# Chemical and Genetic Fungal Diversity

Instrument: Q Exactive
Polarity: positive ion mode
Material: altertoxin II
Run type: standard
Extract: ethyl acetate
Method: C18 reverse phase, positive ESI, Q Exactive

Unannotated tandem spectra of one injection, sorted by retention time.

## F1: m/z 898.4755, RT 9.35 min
Strong [>10%]:
898.4751 827.4265 525.2398 511.2247 502.2237 488.2078 484.2137 470.1975 412.1571 398.1405

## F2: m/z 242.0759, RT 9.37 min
Strong [>10%]:
242.0768 201.9755 201.1201 200.1173 199.1153 178.9594 132.9667 114.9561 69.9633
Weak [<10%]:
155.0959

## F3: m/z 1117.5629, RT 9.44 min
Strong [>10%]:
1117.5634 898.4755 827.4263 755.3664 502.2237 488.2082 484.2134 470.1980 412.1565 398.1402

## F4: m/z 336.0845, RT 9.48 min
Strong [>10%]:
336.0845 313.0686 295.0576 257.0060 238.9955 233.9903 229.9590 211.0006
Weak [<10%]:
280.0220 187.9849

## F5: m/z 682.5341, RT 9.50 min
Strong [>10%]:
639.2972 611.2652 610.2629 577.4556 467.1357 466.1335 465.1292 413.1595 269.1490 223.1437

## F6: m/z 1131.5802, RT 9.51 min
Strong [>10%]:
1131.5787 912.4912 841.4404 769.3837 697.3115 525.2399 502.2234 484.2132 465.1304 412.1559

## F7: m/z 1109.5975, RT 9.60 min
Strong [>10%]:
912.4921 894.4813 680.3080 637.2900 609.2587 501.2164 484.2131 465.1306 430.1669 412.1555

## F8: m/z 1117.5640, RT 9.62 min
Strong [>10%]:
1117.5643 898.4754 827.4264 502.2235 488.2084 484.2130 470.1968 465.1300 412.1568 398.1404

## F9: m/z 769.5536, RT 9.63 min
Strong [>10%]:
408.2367 352.1743 335.1675 334.1637 316.1531 306.1691 288.1586 270.1481 260.1639 242.1532

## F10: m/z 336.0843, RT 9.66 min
Strong [>10%]:
336.0843 313.0684 295.0575 257.0060 238.9955 233.9902 229.9589 211.0006
Weak [<10%]:
280.0218 187.9848

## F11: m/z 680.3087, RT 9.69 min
Strong [>10%]:
680.3081 637.2910 610.2625 609.2593 466.1331 465.1303 438.1431 421.1405 412.1554 364.0704

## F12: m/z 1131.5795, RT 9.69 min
Strong [>10%]:
1131.5789 912.4910 841.4402 769.3827 525.2396 502.2234 501.2161 484.2129 465.1302 412.1556

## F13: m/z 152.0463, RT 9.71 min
Strong [>10%]:
115.9637 112.0176 111.0199 97.0093 89.0017 88.0040
Weak [<10%]:
138.9798 133.9743 100.0140 98.0070

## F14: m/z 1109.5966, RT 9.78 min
Strong [>10%]:
912.4918 894.4806 680.3082 637.2906 609.2587 501.2163 484.2131 483.2056 465.1305 412.1558

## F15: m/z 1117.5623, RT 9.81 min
Strong [>10%]:
1117.5631 898.4752 827.4249 525.2393 502.2234 488.2074 484.2131 470.1967 412.1561 398.1402

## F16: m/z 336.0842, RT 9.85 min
Strong [>10%]:
336.0845 313.0685 295.0577 280.0220 257.0058 238.9955 233.9901 229.9589 211.0008
Weak [<10%]:
187.9848

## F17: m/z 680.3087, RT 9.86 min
Strong [>10%]:
680.3091 637.2913 610.2629 609.2599 466.1336 465.1307 438.1433 421.1407 412.1557 364.0707

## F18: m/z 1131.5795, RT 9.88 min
Strong [>10%]:
1131.5787 912.4911 841.4403 525.2395 502.2234 501.2165 484.2130 465.1304 430.1664 412.1556

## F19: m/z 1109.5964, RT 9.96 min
Strong [>10%]:
912.4915 894.4796 680.3085 637.2903 609.2587 501.2163 484.2131 483.2057 465.1306 412.1557

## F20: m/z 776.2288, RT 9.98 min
Strong [>10%]:
371.0997 359.0274 355.0690 299.0607 285.0090 225.0423 223.0631 167.0549 114.0731 91.0571

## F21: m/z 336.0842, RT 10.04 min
Strong [>10%]:
336.0844 313.0685 295.0573 280.0219 257.0061 238.9955 233.9900 229.9588
Weak [<10%]:
211.0008 187.9849

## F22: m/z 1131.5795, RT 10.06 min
Strong [>10%]:
1131.5781 912.4907 841.4400 769.3834 525.2396 502.2234 501.2161 484.2127 465.1303 412.1556

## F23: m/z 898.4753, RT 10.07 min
Strong [>10%]:
898.4750 827.4258 525.2399 502.2234 488.2076 487.2007 484.2134 470.1969 412.1569 398.1402

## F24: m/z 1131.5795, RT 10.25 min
Strong [>10%]:
1131.5784 912.4910 841.4403 769.3833 697.3107 525.2396 502.2234 484.2129 465.1303 412.1558

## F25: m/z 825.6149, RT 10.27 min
Strong [>10%]:
352.1744 334.1639 316.1532 306.1692 288.1586 270.1483 260.1643 242.1534
Weak [<10%]:
353.1786 335.1672

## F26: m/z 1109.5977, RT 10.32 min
Strong [>10%]:
912.4915 894.4806 680.3087 609.2583 501.2162 484.2134 483.2056 465.1306 430.1664 412.1559

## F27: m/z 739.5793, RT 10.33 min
Strong [>10%]:
308.1483 290.1379 280.1535 262.1431 244.1325 234.1483 216.1377
Weak [<10%]:
326.1590 309.1519 272.1273

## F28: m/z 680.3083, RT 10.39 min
Strong [>10%]:
680.3086 637.2916 610.2624 609.2597 465.1306 440.1880 438.1432 421.1401 412.1556 364.0707

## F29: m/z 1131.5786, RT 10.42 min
Strong [>10%]:
1131.5779 912.4911 841.4406 769.3832 525.2397 502.2237 484.2129 465.1307 430.1664 412.1558

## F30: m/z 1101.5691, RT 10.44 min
Strong [>10%]:
1101.5653 882.4798 811.4324 703.2987 595.2846 502.2229 484.2135 465.1288 412.1559 236.0890
